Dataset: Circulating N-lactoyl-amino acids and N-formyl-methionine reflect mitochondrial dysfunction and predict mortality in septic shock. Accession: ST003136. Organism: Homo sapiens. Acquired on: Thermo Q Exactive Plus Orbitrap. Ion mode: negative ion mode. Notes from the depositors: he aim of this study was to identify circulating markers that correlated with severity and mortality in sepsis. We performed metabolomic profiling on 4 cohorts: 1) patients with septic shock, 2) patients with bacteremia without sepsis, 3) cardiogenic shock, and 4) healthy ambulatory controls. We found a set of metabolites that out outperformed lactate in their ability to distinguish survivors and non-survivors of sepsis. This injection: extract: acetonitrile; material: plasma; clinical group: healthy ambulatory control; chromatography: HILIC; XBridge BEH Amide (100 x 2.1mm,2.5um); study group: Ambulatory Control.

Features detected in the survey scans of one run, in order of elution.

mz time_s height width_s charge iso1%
351.961 339 1.2e5 5 - -
155.012 339 9.5e4 5 - -
219.003 339 9.3e4 5 - -
106.041 339 7.1e4 9 - -
87.020 339 6.7e4 9 - -
124.040 339 6.6e4 8 - -
283.264 339 6.4e4 8 - -
122.036 339 5.6e4 7 - -
396.858 339 4.8e4 5 - -
134.047 339 4.5e4 8 - -
218.007 341 7.9e5 6 - -
174.017 341 6.9e5 6 - -
116.960 341 4.2e5 7 - -
182.970 341 3.3e5 5 - -
160.949 341 2.9e5 8 - -
196.926 341 2.0e5 20 - -
303.131 341 1.4e5 5 - -
214.039 341 1.1e5 5 - -
95.025 341 1.1e5 35 - -
72.970 341 1.0e5 7 - -
133.014 341 6.4e4 6 - -
138.020 341 4.9e4 6 - -
117.019 342 5.0e5 6 - -
91.030 342 2.3e5 14 - -
114.936 342 6.7e4 9 - -
234.976 342 5.0e4 7 - -
259.091 343 6.1e5 4 - -
257.063 343 3.3e5 5 - -
364.061 344 6.4e5 6 - -
508.964 344 4.9e5 7 - -
500.977 344 4.4e5 6 - -
426.961 344 3.8e5 8 - -
255.057 344 3.8e5 7 - -
198.027 344 3.5e5 5 - -
114.018 344 3.1e5 6 - -
282.057 345 8.9e5 6 - -
141.033 345 8.1e5 22 - -
650.053 345 8.0e5 5 - -
442.993 345 7.0e5 8 - -
590.968 345 5.7e5 8 - -
524.996 345 4.9e5 7 - -
754.974 345 4.1e5 11 - -
113.993 345 3.8e5 21 - -
918.980 345 3.3e5 7 - -
664.984 345 3.0e5 8 - -
252.046 345 2.6e5 6 - -
360.027 345 2.6e5 6 - -
305.206 345 2.1e5 7 - -
223.134 345 1.8e5 7 - -
116.024 345 1.6e5 6 - -
732.056 346 5.6e5 5 - -
672.971 346 5.4e5 9 - -
730.049 346 5.0e5 5 - -
813.016 346 4.0e5 10 - -
97.027 346 4.0e5 8 - -
334.050 346 2.9e5 5 - -
836.976 346 2.6e5 13 - -
455.014 348 8.6e5 32 - -
468.995 348 5.6e5 31 - -
140.109 348 4.4e5 13 - -
141.934 348 4.3e5 22 - -
472.037 348 3.8e5 16 - -
986.011 348 3.4e5 13 - -
140.009 348 3.0e5 8 - -
616.019 348 2.5e5 29 - -
70.339 348 1.9e5 11 - -
292.011 348 1.6e5 22 - -
88.563 348 1.4e5 11 - -
70.340 349 7.9e5 15 - -
387.006 349 6.0e5 10 - -
155.033 349 5.3e5 31 - -
144.025 349 4.1e5 34 - -
891.025 349 3.9e5 9 - -
920.045 349 3.0e5 13 - -
691.194 349 1.4e5 29 - -
127.997 350 7.7e5 33 - -
510.025 350 7.2e5 31 - -
116.972 350 6.4e5 33 - -
386.993 350 3.9e5 14 - -
390.034 350 3.8e5 31 - -
304.845 350 3.8e5 7 - -
821.505 350 3.2e5 9 - -
758.967 350 1.5e5 9 - -
70.451 350 1.3e5 8 - -
668.977 351 7.9e5 9 - -
809.023 351 5.1e5 8 - -
768.021 351 5.0e5 10 - -
862.004 351 4.6e5 16 - -
106.986 351 4.3e5 18 - -
76.257 351 4.3e5 32 - -
686.018 351 3.6e5 15 - -
850.024 351 3.6e5 11 - -
79.451 351 3.6e5 13 - -
944.007 351 2.7e5 11 - -
554.040 351 2.5e5 31 - -
311.000 351 2.5e5 6 - -
117.259 351 1.3e5 7 - -
961.048 352 8.7e5 17 1 29
209.004 352 8.4e5 34 - -
985.009 352 6.9e5 17 - -
780.000 352 6.7e5 17 - -
657.498 352 4.2e5 16 - -
117.019 352 4.1e5 5 - -
739.501 352 3.4e5 13 - -
174.037 352 2.6e5 25 - -
82.114 352 1.8e5 6 - -
305.047 353 6.5e5 31 - -
140.990 353 5.0e5 14 - -
661.042 353 3.8e5 5 - -
223.130 353 3.3e5 11 - -
673.029 353 2.6e5 10 - -
207.008 353 2.5e5 16 - -
511.026 353 2.0e5 14 - -
387.279 353 2.0e5 14 - -
801.087 355 7.2e5 6 - -
210.050 355 7.0e5 5 - -
743.045 355 5.0e5 5 - -
387.060 355 3.6e5 30 - -
97.027 355 2.8e5 9 - -
223.057 356 1.6e5 18 - -
318.069 357 6.6e5 6 - -
140.994 357 6.0e5 8 - -
400.072 357 4.9e5 6 - -
258.047 357 4.8e5 8 - -
340.051 357 4.4e5 8 - -
176.044 357 3.5e5 9 - -
514.050 358 7.1e5 5 - -
596.054 358 5.2e5 5 - -
599.064 358 4.1e5 7 - -
211.030 358 4.0e5 6 - -
838.043 358 3.0e5 16 2 63
482.075 358 2.6e5 6 - -
223.038 358 2.4e5 15 - -
172.033 358 2.4e5 8 - -
293.034 358 1.8e5 7 - -
280.979 358 1.3e5 11 - -
517.061 359 8.2e5 6 - -
140.972 359 2.2e5 23 - -
295.052 360 6.5e5 6 - -
377.055 360 5.8e5 7 - -
239.077 360 5.7e5 6 - -
113.036 360 3.0e5 7 - -
126.017 360 1.7e5 15 - -
459.059 361 3.0e5 8 - -
124.006 361 1.7e5 9 - -
87.009 361 1.7e5 10 - -
141.091 361 1.4e5 6 - -
111.020 361 1.1e5 9 - -
401.055 363 4.0e5 3 - -
247.985 363 1.7e5 9 - -
141.054 363 1.5e5 9 - -
101.011 363 1.1e5 7 - -
319.052 364 6.3e5 5 - -
81.991 364 4.9e5 10 - -
185.076 364 2.0e5 8 - -
91.030 364 1.7e5 13 - -
179.038 365 7.8e5 8 - -
208.071 365 2.7e5 5 - -
420.098 366 8.8e5 6 - -
502.101 366 6.0e5 5 - -
307.115 366 5.4e5 5 - -
578.094 366 5.1e5 5 - -
290.074 366 2.7e5 5 - -
720.951 366 1.9e5 6 - -
171.028 366 1.6e5 5 - -
374.015 366 1.6e5 7 - -
647.972 367 4.1e5 11 - -
584.104 367 3.6e5 6 - -
223.133 367 2.4e5 10 - -
372.077 367 2.1e5 6 - -
494.995 367 1.7e5 20 - -
763.965 368 2.7e5 6 - -
125.993 368 1.6e5 10 - -
533.992 369 5.5e5 13 - -
606.971 369 4.0e5 20 - -
565.969 369 2.7e5 20 - -
126.006 369 2.7e5 29 - -
512.986 369 2.7e5 8 - -
639.956 369 2.6e5 15 - -
140.009 369 2.4e5 9 - -
950.927 369 2.1e5 13 - -
586.974 371 7.9e5 13 2 48
450.980 371 7.3e5 23 - -
669.479 371 5.3e5 8 - -
721.959 371 4.3e5 8 2 55
304.848 371 3.3e5 10 - -
635.992 371 3.3e5 15 - -
504.971 371 2.3e5 10 - -
770.978 371 2.1e5 5 - -
73.002 371 2.0e5 15 - -
387.285 371 1.9e5 8 - -
741.956 371 1.7e5 14 - -
82.114 371 1.5e5 14 - -
868.924 371 1.3e5 11 - -
680.958 372 8.9e5 15 1 21
762.961 372 8.7e5 21 - -
778.992 372 8.3e5 9 - -
532.983 372 7.9e5 26 - -
657.498 372 6.8e5 7 - -
803.961 372 6.4e5 9 - -
545.973 372 5.9e5 9 - -
862.002 372 5.5e5 7 2 92
537.017 372 5.0e5 31 - -
79.451 372 4.3e5 6 - -
308.031 372 4.1e5 10 - -
628.477 372 4.0e5 7 - -
289.012 372 2.7e5 10 - -
782.958 372 2.0e5 7 - -
774.942 372 2.0e5 13 - -
223.029 373 8.4e5 33 - -
70.340 373 7.6e5 7 - -
809.022 373 6.5e5 6 - -
710.481 373 5.6e5 8 - -
553.989 373 5.3e5 6 - -
739.502 373 4.6e5 6 - -
860.995 373 4.3e5 9 - -
873.984 373 4.2e5 7 - -
792.483 373 4.2e5 9 - -
850.023 373 3.7e5 6 - -
553.013 373 3.6e5 15 - -
885.964 373 3.6e5 9 - -
96.759 373 3.4e5 9 - -
944.005 373 3.1e5 10 - -
619.020 373 3.0e5 6 - -
920.046 373 2.8e5 7 - -
108.007 373 2.2e5 31 - -
222.983 373 2.0e5 9 - -
354.017 373 1.7e5 16 - -
534.017 374 6.5e5 7 - -
838.042 374 5.5e5 5 - -
751.482 374 5.3e5 7 2 79
594.990 374 4.8e5 15 - -
780.503 374 4.2e5 6 - -
223.006 374 4.0e5 18 - -
347.020 374 3.8e5 21 - -
688.974 374 3.6e5 11 - -
729.976 374 3.5e5 9 - -
897.508 374 3.3e5 13 - -
884.956 374 3.1e5 21 - -
966.959 374 2.9e5 15 1 90
891.025 374 2.8e5 6 - -
595.492 374 1.5e5 13 - -
91.225 374 1.5e5 5 - -
413.171 375 3.6e5 5 - -
802.954 375 2.6e5 18 - -
681.460 375 1.7e5 9 - -
368.977 376 6.8e5 21 - -
286.974 376 6.7e5 8 - -
140.963 376 6.2e5 7 - -
598.955 376 3.9e5 11 - -
161.046 377 8.9e5 9 - -
204.971 377 8.5e5 5 - -
104.036 377 7.7e5 5 - -
131.046 377 6.3e5 12 - -
215.033 377 5.9e5 3 - -
87.009 377 5.4e5 16 - -
118.051 377 4.6e5 3 - -
105.019 377 2.3e5 14 - -
261.059 377 1.6e5 5 - -
131.035 377 1.6e5 16 - -
71.014 377 1.5e5 16 - -
113.036 377 1.1e5 18 - -
105.047 377 5.8e4 23 - -
147.030 379 7.4e5 14 - -
581.044 379 5.8e5 7 1 22
174.088 379 5.5e5 8 - -
131.083 379 4.1e5 7 - -
347.003 379 3.6e5 18 1 11
166.984 379 3.0e5 14 - -
539.033 379 2.1e5 6 - -
115.076 379 1.3e5 238 - -
158.939 379 1.1e5 5 - -
177.040 379 1.1e5 7 - -
605.006 379 1.1e5 7 - -
143.035 379 1.1e5 5 - -
293.176 379 1.0e5 16 - -
221.067 379 9.8e4 23 - -
368.986 379 9.1e4 6 - -
283.030 379 7.0e4 5 - -
370.980 379 6.7e4 7 - -
152.047 379 6.6e4 17 - -
130.051 379 5.9e4 9 - -
126.020 379 4.8e4 23 - -
769.011 379 3.9e4 9 - -
125.036 379 3.8e4 22 - -
289.028 379 3.4e4 5 - -
693.059 380 6.1e5 5 - -
132.030 380 5.5e5 7 - -
261.073 380 5.3e5 5 - -
672.079 380 3.9e5 4 - -
146.046 380 3.7e5 5 - -
395.056 380 3.5e5 5 - -
117.016 380 3.0e5 6 - -
190.036 380 2.9e5 5 - -
431.023 380 2.8e5 6 - -
515.098 380 2.8e5 5 - -
351.009 380 2.4e5 6 - -
457.031 380 2.4e5 6 1 26
201.026 380 1.9e5 7 - -
247.094 380 1.9e5 5 - -
78.265 380 1.9e5 4 - -
695.058 380 1.8e5 5 - -
166.015 380 1.6e5 4 - -
122.025 380 1.5e5 6 - -
203.068 380 1.2e5 10 - -
158.989 380 1.1e5 23 - -
268.086 380 1.1e5 6 - -
110.009 380 1.0e5 5 - -
160.061 380 8.8e4 7 - -
391.002 380 7.2e4 5 - -
174.012 380 7.1e4 7 - -
112.040 380 7.0e4 6 - -
562.995 380 5.3e4 8 - -
149.009 381 4.8e5 5 - -
135.027 381 3.4e5 8 - -
115.004 381 1.9e5 9 - -
126.017 381 1.1e5 24 - -
145.014 381 1.0e5 16 - -
523.002 381 9.2e4 6 - -
149.045 381 8.4e4 13 - -
178.072 381 7.5e4 11 - -
157.994 381 6.6e4 9 - -
196.983 381 6.1e4 16 - -
129.019 382 8.8e5 8 - -
103.004 382 1.2e5 22 - -
197.093 382 6.2e4 8 - -
644.998 382 5.7e4 5 - -
391.123 382 4.1e4 10 - -
522.235 382 3.5e4 10 - -
165.040 383 8.5e5 16 - -
140.960 383 3.1e5 5 - -
126.905 383 7.8e4 13 - -
120.038 383 3.6e4 21 - -
110.025 383 3.3e4 18 - -
118.969 383 3.0e4 9 - -
100.986 385 8.5e5 18 - -
112.937 385 4.5e5 6 - -
91.051 385 2.4e5 66 - -
352.946 385 2.3e5 11 - -
270.943 385 2.0e5 10 - -
80.012 385 1.6e5 17 - -
144.976 385 1.5e5 14 - -
182.989 385 1.4e5 16 - -
74.025 385 1.2e5 26 - -
310.935 385 1.1e5 10 - -
188.939 385 1.0e5 10 - -
474.941 385 1.0e5 9 - -
113.024 385 9.6e4 24 - -
458.910 385 7.1e4 7 - -
376.907 385 5.6e4 9 - -
134.047 385 4.2e4 15 - -
646.878 385 3.8e4 7 - -
498.902 385 3.7e4 6 - -
107.025 385 3.5e4 15 - -
74.033 385 3.0e4 18 - -
134.036 385 3.0e4 16 - -
182.032 386 3.3e5 16 - -
368.977 386 2.7e5 10 - -
434.949 386 1.8e5 10 - -
255.060 386 1.8e5 6 - -
96.009 386 1.3e5 291 - -
532.983 386 1.1e5 10 - -
598.955 386 7.4e4 7 - -
622.917 386 6.8e4 6 - -
122.968 386 4.8e4 12 - -
89.043 386 3.1e4 7 - -
233.078 387 5.4e5 7 1 11
215.068 387 3.9e5 7 - -
229.094 387 2.2e5 12 - -
508.219 387 1.6e5 10 - -
118.041 387 1.5e5 16 - -
255.048 387 1.4e5 7 - -
325.114 387 1.3e5 6 - -
389.126 387 1.1e5 11 - -
171.041 387 1.1e5 6 - -
285.990 387 1.0e5 13 - -
277.042 387 7.3e4 6 - -
149.055 387 6.8e4 12 - -
499.219 387 6.3e4 12 - -
302.948 387 4.9e4 13 - -
101.981 387 4.1e4 6 - -
184.073 387 3.7e4 7 - -
288.998 387 3.7e4 14 - -
704.921 387 3.3e4 5 - -
287.977 387 3.2e4 9 - -
83.025 388 7.2e5 7 - -
353.149 388 6.7e5 12 - -
185.076 388 4.7e5 9 - -
101.025 388 2.6e5 479 - -
413.171 388 2.5e5 12 - -
105.038 388 2.4e5 13 - -
416.145 388 2.1e5 9 - -
392.939 388 1.1e5 9 - -
435.153 388 1.0e5 11 - -
352.146 388 1.0e5 9 - -
335.139 388 7.4e4 10 - -
123.049 388 6.6e4 10 - -
540.913 388 6.4e4 7 - -
183.016 388 5.6e4 9 - -
614.987 388 4.8e4 7 - -
